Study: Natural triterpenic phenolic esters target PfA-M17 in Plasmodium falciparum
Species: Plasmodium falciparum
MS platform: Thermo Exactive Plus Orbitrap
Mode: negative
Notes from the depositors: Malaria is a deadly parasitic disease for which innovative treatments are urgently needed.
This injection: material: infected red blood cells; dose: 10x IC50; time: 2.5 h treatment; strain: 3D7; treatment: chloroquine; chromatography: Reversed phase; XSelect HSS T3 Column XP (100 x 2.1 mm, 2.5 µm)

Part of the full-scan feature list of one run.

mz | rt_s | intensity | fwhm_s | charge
427.123 | 923 | 6.3e5 | 6 | 2
270.207 | 925 | 2.9e6 | 9 | 1
343.260 | 925 | 2.0e6 | 12 | 1
290.160 | 925 | 1.2e6 | 7 | 1
182.118 | 925 | 5.6e5 | 9 | -
214.181 | 925 | 3.5e6 | 5 | -
303.192 | 925 | 2.5e6 | 11 | 1
238.072 | 927 | 1.4e6 | 5 | 1
395.291 | 927 | 9.6e5 | 13 | 1
226.144 | 927 | 4.2e6 | 7 | 1
242.139 | 927 | 3.1e6 | 2 | -
286.165 | 927 | 2.6e6 | 9 | 1
195.150 | 927 | 1.2e6 | 7 | 1
158.090 | 929 | 2.6e6 | 5 | 1
113.097 | 929 | 1.2e6 | 5 | 1
187.061 | 929 | 6.5e5 | 5 | -
334.223 | 929 | 1.2e6 | 10 | 1
242.140 | 930 | 3.9e6 | 2 | 1
206.155 | 930 | 1.3e6 | 7 | -
386.254 | 930 | 7.1e5 | 9 | 1
357.275 | 930 | 6.0e5 | 16 | 1
289.165 | 930 | 2.0e6 | 29 | 1
158.118 | 930 | 1.8e6 | 6 | -
247.118 | 930 | 1.0e6 | 4 | -
292.176 | 930 | 9.6e5 | 8 | -
214.144 | 930 | 8.1e5 | 17 | -
184.097 | 930 | 6.2e5 | 4 | -
350.218 | 931 | 6.8e5 | 15 | 1
406.280 | 931 | 1.4e6 | 15 | -
346.606 | 931 | 7.3e5 | 6 | -
411.395 | 931 | 7.0e5 | 13 | 1
430.120 | 931 | 6.9e5 | 14 | 1
533.416 | 932 | 1.9e6 | 5 | 1
501.335 | 932 | 1.2e6 | 7 | 1
520.003 | 932 | 7.3e5 | 6 | 1
461.359 | 933 | 6.7e5 | 10 | 1
392.265 | 934 | 1.0e6 | 14 | 1
402.249 | 934 | 8.1e5 | 17 | 1
416.265 | 934 | 7.1e5 | 7 | 1
359.255 | 934 | 2.3e6 | 9 | 1
300.254 | 934 | 2.1e6 | 9 | 1
355.260 | 934 | 8.1e5 | 10 | 1
428.131 | 935 | 7.1e5 | 7 | 2
254.067 | 936 | 1.3e6 | 6 | 1
258.134 | 936 | 6.2e5 | 7 | 1
577.770 | 937 | 1.5e6 | 6 | 2
316.212 | 937 | 5.7e5 | 23 | 1
509.746 | 939 | 7.3e5 | 6 | 2
545.417 | 940 | 5.7e5 | 11 | 1
298.238 | 941 | 3.9e6 | 7 | 1
288.145 | 941 | 1.0e6 | 7 | 1
533.417 | 945 | 1.6e6 | 9 | 1
420.260 | 948 | 1.3e6 | 9 | 1
271.203 | 948 | 5.8e5 | 7 | 1
256.228 | 949 | 3.2e6 | 7 | 1
371.059 | 949 | 8.6e5 | 5 | 1
433.291 | 950 | 1.3e6 | 5 | 1
401.338 | 950 | 1.3e6 | 24 | 1
272.223 | 952 | 1.9e6 | 6 | 1
532.186 | 952 | 9.6e5 | 6 | 2
761.356 | 953 | 8.7e5 | 6 | 1
382.550 | 953 | 1.0e6 | 6 | 2
766.107 | 954 | 9.3e5 | 6 | 1
535.084 | 955 | 2.0e6 | 6 | 2
594.004 | 956 | 5.9e5 | 14 | 1
404.265 | 956 | 1.6e6 | 9 | 1
399.322 | 956 | 1.0e6 | 16 | -
343.260 | 958 | 2.2e6 | 12 | 1
449.287 | 958 | 8.3e5 | 7 | 1
351.265 | 960 | 8.2e5 | 8 | 1
272.186 | 960 | 6.0e5 | 10 | 1
264.244 | 961 | 7.4e5 | 11 | 1
286.166 | 962 | 1.4e6 | 8 | 1
260.186 | 962 | 9.4e5 | 17 | 1
270.207 | 963 | 3.3e6 | 6 | 1
356.207 | 963 | 1.2e6 | 8 | 1
261.134 | 964 | 3.8e6 | 5 | 1
300.218 | 964 | 1.1e6 | 8 | 1
268.228 | 964 | 1.3e6 | 9 | 1
254.212 | 964 | 1.3e6 | 6 | 1
304.176 | 964 | 6.2e5 | 9 | 1
808.117 | 967 | 2.5e6 | 6 | 1
403.555 | 967 | 2.3e6 | 6 | 2
374.254 | 967 | 1.3e6 | 8 | 1
388.270 | 968 | 1.5e6 | 9 | 1
319.212 | 969 | 5.3e6 | 6 | 1
327.198 | 969 | 7.3e5 | 6 | 1
474.307 | 969 | 5.8e5 | 6 | 1
314.197 | 970 | 1.7e6 | 9 | 1
486.690 | 970 | 6.2e5 | 7 | 2
386.254 | 971 | 5.8e5 | 11 | 1
389.302 | 971 | 7.9e5 | 7 | 1
517.421 | 972 | 1.8e6 | 10 | 1
515.406 | 972 | 9.9e5 | 9 | 1
445.699 | 972 | 6.7e5 | 6 | 2
256.228 | 974 | 1.3e6 | 8 | 1
273.182 | 974 | 1.1e6 | 8 | 1
432.260 | 974 | 9.6e5 | 8 | 1
272.150 | 975 | 6.4e5 | 8 | 1
308.127 | 975 | 5.9e5 | 7 | 1
274.166 | 977 | 5.1e6 | 10 | 1
357.312 | 977 | 4.4e6 | 13 | 1
393.289 | 977 | 1.1e6 | 10 | 1
383.291 | 978 | 6.1e5 | 23 | 1
296.186 | 980 | 8.6e5 | 9 | 1
258.171 | 981 | 3.6e6 | 9 | 1
290.197 | 982 | 8.5e5 | 16 | 1
420.260 | 984 | 4.8e6 | 6 | 1
268.228 | 984 | 3.3e6 | 7 | 1
533.416 | 984 | 1.3e6 | 8 | 1
461.287 | 984 | 9.6e5 | 6 | 1
505.349 | 984 | 5.9e5 | 7 | 1
476.370 | 984 | 2.1e6 | 9 | 1
359.124 | 984 | 1.9e6 | 6 | 1
402.249 | 984 | 6.1e5 | 12 | 1
306.192 | 985 | 1.6e6 | 9 | -
404.265 | 985 | 1.3e6 | 10 | 1
392.265 | 985 | 5.4e5 | 11 | 1
501.335 | 986 | 7.6e5 | 6 | 1
763.362 | 986 | 7.2e5 | 6 | 1
336.203 | 986 | 5.3e5 | 10 | -
270.243 | 986 | 1.9e6 | 8 | 1
350.218 | 986 | 1.0e6 | 10 | 1
431.276 | 987 | 1.6e6 | 6 | 1
447.307 | 988 | 1.7e6 | 6 | 1
387.286 | 989 | 1.0e6 | 16 | 1
628.648 | 989 | 5.9e5 | 9 | 2
263.153 | 990 | 1.0e6 | 10 | 1
314.197 | 992 | 2.0e6 | 8 | 1
302.160 | 992 | 6.5e5 | 9 | 1
296.223 | 992 | 6.0e5 | 8 | 1
892.404 | 993 | 2.3e6 | 7 | 1
286.202 | 993 | 6.7e5 | 10 | 1
274.166 | 995 | 4.5e6 | 9 | 1
259.166 | 995 | 2.0e6 | 12 | 1
299.234 | 997 | 6.3e5 | 13 | 1
344.244 | 997 | 5.8e5 | 10 | 1
459.344 | 997 | 5.4e5 | 10 | 1
335.210 | 997 | 1.4e6 | 10 | 1
278.176 | 999 | 1.0e6 | 8 | 1
600.495 | 1001 | 8.0e5 | 9 | 1
547.432 | 1002 | 2.7e6 | 9 | 1
432.180 | 1002 | 8.4e5 | 6 | 1
528.437 | 1002 | 7.7e5 | 9 | 1
512.370 | 1003 | 6.9e5 | 7 | -
359.291 | 1004 | 5.1e6 | 8 | 1
459.307 | 1004 | 1.8e6 | 7 | 1
299.270 | 1004 | 1.8e6 | 8 | 1
513.390 | 1004 | 6.9e5 | 6 | 1
425.265 | 1004 | 6.6e5 | 5 | 1
272.186 | 1005 | 1.4e6 | 11 | 1
302.196 | 1005 | 1.2e6 | 12 | 1
362.271 | 1005 | 6.7e5 | 9 | -
457.291 | 1005 | 8.5e5 | 5 | 1
545.416 | 1005 | 7.2e5 | 7 | 1
343.260 | 1006 | 2.4e6 | 17 | 1
401.338 | 1006 | 1.5e6 | 30 | 1
441.296 | 1006 | 6.2e5 | 6 | 1
289.165 | 1007 | 1.7e6 | 12 | 1
250.181 | 1007 | 6.8e5 | 7 | 1
270.207 | 1008 | 9.7e5 | 14 | 1
261.134 | 1009 | 3.5e6 | 7 | 1
294.111 | 1010 | 5.5e5 | 7 | 1
260.186 | 1011 | 8.4e5 | 9 | 1
332.261 | 1011 | 1.1e6 | 7 | -
559.395 | 1012 | 6.9e5 | 15 | -
533.416 | 1012 | 6.1e5 | 7 | 1
284.186 | 1014 | 2.2e6 | 7 | 1
405.282 | 1014 | 7.4e5 | 7 | 1
601.515 | 1015 | 2.3e6 | 6 | 1
527.406 | 1015 | 5.6e5 | 6 | 1
286.166 | 1016 | 1.9e6 | 8 | 1
314.270 | 1016 | 5.8e5 | 8 | 1
302.260 | 1017 | 1.0e6 | 9 | -
445.364 | 1017 | 6.7e5 | 8 | 1
300.245 | 1017 | 7.9e5 | 10 | -
300.262 | 1017 | 6.4e5 | 8 | 1
459.380 | 1018 | 4.2e6 | 7 | 1
544.432 | 1018 | 7.4e5 | 7 | 1
301.176 | 1019 | 6.0e5 | 10 | 1
303.191 | 1019 | 6.9e5 | 12 | -
258.134 | 1021 | 4.5e6 | 7 | 1
397.306 | 1021 | 3.0e6 | 16 | 1
423.322 | 1021 | 1.6e6 | 7 | 1
284.259 | 1021 | 9.6e5 | 10 | 1
529.421 | 1022 | 2.9e6 | 8 | 1
487.302 | 1022 | 6.6e5 | 6 | 1
493.364 | 1022 | 9.3e5 | 6 | 1
387.286 | 1023 | 1.7e6 | 8 | 1
499.411 | 1024 | 5.1e6 | 7 | 1
264.137 | 1024 | 1.6e6 | 15 | 1
388.270 | 1024 | 6.3e5 | 16 | 1
316.212 | 1025 | 2.5e6 | 12 | 1
252.196 | 1025 | 9.3e5 | 8 | 1
457.328 | 1025 | 8.0e5 | 7 | 1
345.275 | 1025 | 6.5e5 | 18 | -
513.390 | 1028 | 3.5e6 | 8 | 1
332.261 | 1028 | 1.9e6 | 12 | 1
443.348 | 1028 | 1.8e6 | 10 | 1
531.401 | 1029 | 7.0e5 | 9 | 1
318.191 | 1029 | 6.6e5 | 11 | 1
383.291 | 1032 | 7.3e5 | 23 | 1
492.380 | 1032 | 6.5e5 | 6 | 1
289.212 | 1032 | 5.5e5 | 16 | -
483.416 | 1032 | 8.6e5 | 5 | 1
497.396 | 1033 | 1.3e6 | 6 | 1
300.218 | 1033 | 7.5e5 | 9 | 1
302.160 | 1035 | 1.5e6 | 7 | 1
290.160 | 1036 | 5.9e5 | 7 | 1
256.155 | 1037 | 3.8e6 | 8 | 1
425.302 | 1037 | 2.3e6 | 6 | 1
420.286 | 1037 | 9.7e5 | 6 | 1
441.296 | 1038 | 4.6e6 | 6 | 1
529.012 | 1038 | 1.7e6 | 6 | 1
371.254 | 1038 | 1.5e6 | 6 | 1
375.278 | 1038 | 8.1e5 | 14 | 1
767.393 | 1038 | 6.0e5 | 5 | 1
318.153 | 1038 | 6.0e5 | 6 | 1
512.370 | 1038 | 5.4e5 | 7 | 1
399.322 | 1038 | 3.2e6 | 13 | 1
425.265 | 1038 | 2.9e6 | 5 | 1
552.437 | 1038 | 1.8e6 | 6 | 1
459.307 | 1038 | 1.6e6 | 7 | 1
427.280 | 1038 | 1.4e6 | 5 | 1
339.301 | 1038 | 5.3e5 | 14 | 1
260.150 | 1040 | 1.6e6 | 6 | 1
545.344 | 1041 | 2.5e6 | 5 | 1
422.302 | 1041 | 1.3e6 | 5 | 1
260.186 | 1042 | 6.8e5 | 9 | 1
332.207 | 1042 | 2.9e6 | 7 | 1
350.920 | 1042 | 2.6e6 | 172 | 1
368.184 | 1042 | 9.8e5 | 7 | 1
392.229 | 1042 | 6.1e5 | 6 | 1
278.176 | 1044 | 2.0e6 | 7 | 1
338.197 | 1045 | 1.8e6 | 7 | 1
353.280 | 1045 | 3.7e6 | 7 | 1
284.259 | 1046 | 1.4e6 | 8 | 1
296.186 | 1046 | 1.7e6 | 8 | 1
314.197 | 1047 | 2.9e6 | 7 | 1
258.171 | 1048 | 2.4e6 | 7 | 1
385.307 | 1048 | 1.6e6 | 12 | 1
266.212 | 1049 | 9.2e5 | 6 | 1
428.312 | 1050 | 9.5e5 | 8 | 1
332.261 | 1050 | 3.1e6 | 7 | 1
429.369 | 1050 | 1.5e6 | 6 | 1
485.432 | 1050 | 1.0e6 | 5 | 1
356.207 | 1050 | 8.1e5 | 7 | 1
457.401 | 1050 | 7.2e5 | 7 | 1
274.202 | 1051 | 5.3e6 | 7 | 1
331.264 | 1051 | 7.4e5 | 6 | 1
499.411 | 1051 | 3.7e6 | 5 | 1
284.187 | 1052 | 3.8e6 | 6 | 1
355.223 | 1052 | 6.5e5 | 15 | 1
316.212 | 1053 | 3.5e6 | 8 | 1
351.265 | 1053 | 2.0e6 | 7 | 1
264.137 | 1053 | 9.1e5 | 7 | 1
270.207 | 1053 | 1.8e6 | 10 | 1
443.348 | 1053 | 6.0e5 | 7 | -
282.244 | 1054 | 2.0e6 | 6 | 1
457.328 | 1054 | 1.1e6 | 5 | 1
253.155 | 1055 | 8.9e5 | 6 | 1
458.276 | 1057 | 5.6e5 | 6 | 1
304.176 | 1057 | 6.0e5 | 28 | 1
516.390 | 1058 | 5.6e5 | 5 | 1
302.160 | 1058 | 9.4e5 | 7 | 1
278.116 | 1058 | 8.3e5 | 6 | 1
292.176 | 1059 | 2.6e6 | 7 | 1
543.401 | 1059 | 1.7e6 | 5 | 1
529.421 | 1059 | 1.2e6 | 6 | 1
601.515 | 1059 | 9.6e5 | 4 | 1
459.380 | 1059 | 6.6e5 | 6 | 1
547.432 | 1059 | 9.4e5 | 6 | 1
406.278 | 1059 | 9.2e5 | 6 | 1
358.259 | 1059 | 6.9e5 | 6 | 1
362.271 | 1059 | 6.0e5 | 6 | 1
612.652 | 1060 | 8.7e5 | 7 | 2
545.416 | 1060 | 7.7e5 | 6 | 1
296.259 | 1060 | 5.6e5 | 6 | 1
353.280 | 1061 | 3.7e6 | 7 | 1
527.406 | 1062 | 1.7e6 | 4 | 1
258.170 | 1062 | 1.7e6 | 9 | 1
300.218 | 1062 | 1.3e6 | 8 | -
439.281 | 1062 | 1.2e6 | 6 | 1
441.333 | 1062 | 1.2e6 | 7 | 1
457.328 | 1063 | 2.0e6 | 6 | 1
286.166 | 1063 | 1.3e6 | 14 | -
471.343 | 1063 | 7.1e5 | 7 | 1
522.354 | 1063 | 5.3e5 | 8 | 1
469.291 | 1063 | 3.6e6 | 6 | 1
580.432 | 1063 | 8.3e5 | 6 | 1
564.437 | 1063 | 5.6e5 | 7 | 1
473.322 | 1064 | 3.7e6 | 8 | 1
385.270 | 1064 | 3.4e6 | 8 | 1
286.202 | 1064 | 2.5e6 | 12 | 1
423.286 | 1064 | 1.6e6 | 6 | 1
386.254 | 1064 | 8.6e5 | 8 | 1
425.302 | 1064 | 7.9e5 | 6 | 1
436.318 | 1064 | 7.2e5 | 6 | 1
470.323 | 1064 | 6.6e5 | 7 | 1
467.312 | 1064 | 5.8e5 | 6 | 1
559.359 | 1064 | 5.6e5 | 10 | -
523.338 | 1064 | 5.4e5 | 7 | -
306.192 | 1064 | 2.7e6 | 19 | -
475.278 | 1064 | 2.2e6 | 5 | 1
308.147 | 1064 | 1.9e6 | 7 | 1
331.173 | 1064 | 1.4e6 | 7 | -
424.091 | 1064 | 1.2e6 | 7 | 1
262.121 | 1064 | 1.0e6 | 6 | 1
400.234 | 1064 | 9.9e5 | 9 | -
513.354 | 1064 | 8.6e5 | 7 | 1
287.166 | 1064 | 8.3e5 | 6 | 1
413.349 | 1064 | 6.5e5 | 6 | -
497.323 | 1064 | 5.8e5 | 7 | 1
402.249 | 1064 | 5.6e5 | 11 | 1
288.162 | 1065 | 3.7e6 | 6 | -
469.328 | 1065 | 8.4e5 | 7 | 1
526.385 | 1065 | 8.4e5 | 12 | 1
441.297 | 1066 | 1.7e6 | 7 | 1
260.150 | 1066 | 1.7e6 | 6 | 1
515.333 | 1066 | 1.0e6 | 8 | 1
495.307 | 1066 | 8.0e5 | 5 | 1
372.902 | 1066 | 6.2e5 | 173 | -
456.343 | 1066 | 2.4e6 | 6 | 1
525.354 | 1066 | 1.4e6 | 11 | 1
438.286 | 1066 | 6.9e5 | 8 | 1
332.170 | 1067 | 4.5e6 | 6 | 1
491.312 | 1067 | 1.1e6 | 5 | 1
308.127 | 1067 | 4.1e6 | 6 | 1
481.328 | 1067 | 6.5e5 | 7 | 1
271.155 | 1068 | 1.9e6 | 7 | 1
270.134 | 1068 | 1.1e6 | 6 | 1
264.160 | 1068 | 1.0e6 | 6 | 1
324.181 | 1068 | 9.7e5 | 6 | 1
483.307 | 1068 | 8.9e5 | 6 | 1
468.344 | 1068 | 9.9e5 | 6 | 1
502.349 | 1068 | 8.1e5 | 5 | 1
434.302 | 1069 | 1.1e6 | 7 | 1
432.260 | 1069 | 5.9e5 | 6 | 1
280.191 | 1070 | 5.4e5 | 9 | 1
385.307 | 1070 | 1.1e6 | 11 | 1
488.286 | 1070 | 8.0e5 | 7 | 1
486.271 | 1070 | 7.9e5 | 4 | 1
571.359 | 1071 | 1.9e6 | 5 | 1
431.149 | 1071 | 6.4e5 | 12 | 1
510.390 | 1071 | 6.2e5 | 8 | 1
597.412 | 1072 | 8.0e5 | 5 | 1
255.123 | 1073 | 2.2e6 | 5 | 1
282.244 | 1073 | 1.3e6 | 5 | 1
459.307 | 1073 | 1.1e6 | 16 | 1
343.260 | 1074 | 3.2e6 | 12 | 1
573.411 | 1074 | 2.1e6 | 5 | 1
355.223 | 1074 | 5.7e5 | 17 | -
533.416 | 1074 | 1.3e6 | 4 | 1
362.271 | 1074 | 1.0e6 | 5 | 1
406.278 | 1074 | 1.0e6 | 6 | 1
547.432 | 1074 | 8.6e5 | 4 | 1
599.463 | 1074 | 8.0e5 | 6 | 1
459.380 | 1074 | 5.8e5 | 7 | 1
581.452 | 1074 | 5.7e5 | 8 | 1
529.421 | 1075 | 1.8e6 | 12 | 1
601.515 | 1075 | 8.5e5 | 4 | 1
509.431 | 1075 | 1.2e6 | 5 | 1
584.500 | 1075 | 7.4e5 | 10 | 1
351.032 | 1075 | 5.8e5 | 5 | -
254.176 | 1075 | 5.8e5 | 15 | -
543.401 | 1076 | 2.0e6 | 6 | 1
515.296 | 1076 | 1.6e6 | 8 | 1
541.349 | 1076 | 1.5e6 | 7 | 1
475.302 | 1076 | 8.2e5 | 7 | 1
517.421 | 1076 | 5.2e6 | 6 | 1
511.411 | 1076 | 4.3e6 | 7 | 1
557.416 | 1076 | 2.9e6 | 6 | 1
585.520 | 1076 | 2.6e6 | 5 | 1
395.291 | 1076 | 2.2e6 | 8 | 1
389.287 | 1076 | 1.1e6 | 9 | -
487.302 | 1076 | 8.1e5 | 7 | 1
499.447 | 1076 | 8.0e5 | 10 | 1
460.364 | 1076 | 7.5e5 | 8 | 1
266.176 | 1077 | 5.2e6 | 6 | 1
485.286 | 1077 | 4.7e6 | 6 | 1
443.385 | 1077 | 3.8e6 | 8 | 1
344.280 | 1077 | 2.0e6 | 7 | -
514.410 | 1077 | 1.6e6 | 6 | 1
301.212 | 1077 | 1.5e6 | 8 | 1
285.258 | 1077 | 1.5e6 | 5 | -
366.262 | 1077 | 1.4e6 | 10 | 1
353.048 | 1077 | 1.4e6 | 4 | 1
289.165 | 1077 | 1.4e6 | 9 | -
399.358 | 1077 | 1.4e6 | 7 | 1
526.458 | 1077 | 1.1e6 | 6 | 1
499.411 | 1077 | 9.9e5 | 7 | 1
320.235 | 1077 | 9.8e5 | 7 | 1
591.507 | 1077 | 9.3e5 | 6 | 1
360.292 | 1077 | 6.3e5 | 7 | -
458.348 | 1077 | 6.0e5 | 8 | 1
348.163 | 1077 | 5.9e5 | 8 | -
496.400 | 1077 | 5.6e5 | 5 | 1
527.406 | 1077 | 4.5e6 | 7 | 1
531.437 | 1077 | 1.8e6 | 9 | 1
344.207 | 1077 | 9.9e5 | 8 | 1
